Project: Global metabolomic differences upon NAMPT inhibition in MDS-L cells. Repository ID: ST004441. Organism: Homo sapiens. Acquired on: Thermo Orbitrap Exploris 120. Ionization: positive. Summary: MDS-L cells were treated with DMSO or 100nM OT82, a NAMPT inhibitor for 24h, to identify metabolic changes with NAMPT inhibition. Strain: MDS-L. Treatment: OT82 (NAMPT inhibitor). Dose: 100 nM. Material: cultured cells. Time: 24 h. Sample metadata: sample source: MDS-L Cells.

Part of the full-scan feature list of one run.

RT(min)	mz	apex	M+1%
0.03	219.473	3.1e4	-
0.03	69.495	2.6e4	-
0.04	109.522	1.7e5	-
0.04	119.029	1.0e5	-
0.04	113.029	5.1e4	-
0.04	161.970	1.6e5	-
0.04	181.988	1.5e5	-
0.04	111.530	6.1e4	-
0.05	140.962	1.8e5	-
0.05	276.897	1.7e5	-
0.05	241.884	1.3e5	-
0.05	149.988	8.0e4	-
0.05	234.957	7.1e4	-
0.05	271.917	6.1e4	-
0.05	196.994	5.2e4	-
0.05	173.985	5.1e4	-
0.05	173.978	5.0e4	-
0.05	125.530	3.9e4	-
0.05	155.967	3.6e4	-
0.05	153.959	3.4e4	-
0.05	139.963	4.8e5	-
0.05	172.977	3.5e5	-
0.05	142.962	2.3e5	19
0.05	143.959	1.9e5	-
0.05	90.005	1.7e5	-
0.05	304.892	1.6e5	-
0.05	142.959	1.6e5	-
0.05	138.480	1.5e5	-
0.05	116.524	1.4e5	-
0.05	107.518	1.1e5	-
0.05	163.984	7.0e4	-
0.05	160.964	6.8e4	-
0.05	125.536	4.7e4	-
0.05	224.465	3.2e4	-
0.05	282.884	2.9e4	-
0.05	165.994	2.8e4	-
0.05	117.980	2.6e4	-
0.06	180.990	3.8e5	-
0.06	112.967	1.7e5	-
0.06	183.986	1.5e5	-
0.06	98.016	1.2e5	-
0.06	170.488	1.1e5	-
0.06	285.894	9.9e4	-
0.06	86.506	9.2e4	-
0.06	113.030	8.8e4	-
0.06	179.493	8.2e4	-
0.06	119.014	5.0e4	-
0.06	78.499	4.8e4	-
0.06	94.012	4.7e4	-
0.06	303.921	4.1e4	-
0.06	249.593	3.1e4	-
0.06	111.969	4.1e5	-
0.06	144.982	3.8e5	6
0.06	195.993	3.7e5	-
0.06	167.999	3.5e5	-
0.06	186.981	3.3e5	-
0.06	105.520	3.1e5	-
0.06	305.900	2.5e5	-
0.06	114.964	1.9e5	-
0.06	105.016	1.7e5	-
0.06	119.029	1.1e5	-
0.06	188.000	1.0e5	-
0.06	264.873	1.0e5	-
0.06	87.506	9.4e4	-
0.06	110.519	9.3e4	-
0.06	158.972	8.8e4	-
0.06	456.168	8.3e4	-
0.06	77.500	6.6e4	-
0.06	78.500	6.5e4	-
0.06	247.943	5.9e4	-
0.06	120.027	5.7e4	-
0.06	168.999	5.5e4	-
0.06	191.001	5.4e4	-
0.06	201.991	5.3e4	-
0.06	127.979	5.2e4	-
0.06	290.913	4.6e4	-
0.06	87.505	4.4e4	-
0.06	221.985	4.4e4	-
0.06	67.996	4.4e4	-
0.06	336.803	3.3e4	-
0.07	99.011	4.0e5	-
0.07	90.007	3.2e5	-
0.07	200.000	1.8e5	-
0.07	101.012	1.7e5	-
0.07	328.915	1.5e5	-
0.07	178.991	1.4e5	-
0.07	152.995	1.4e5	-
0.07	193.930	1.3e5	-
0.07	149.988	1.2e5	-
0.07	160.970	8.3e4	-
0.07	101.020	7.8e4	-
0.07	77.001	7.4e4	-
0.07	125.964	7.0e4	-
0.07	290.887	6.9e4	-
0.07	286.892	6.1e4	-
0.07	183.982	5.3e4	-
0.07	132.975	4.4e4	-
0.07	127.972	4.3e4	-
0.07	72.937	4.2e4	-
0.07	138.995	4.0e4	-
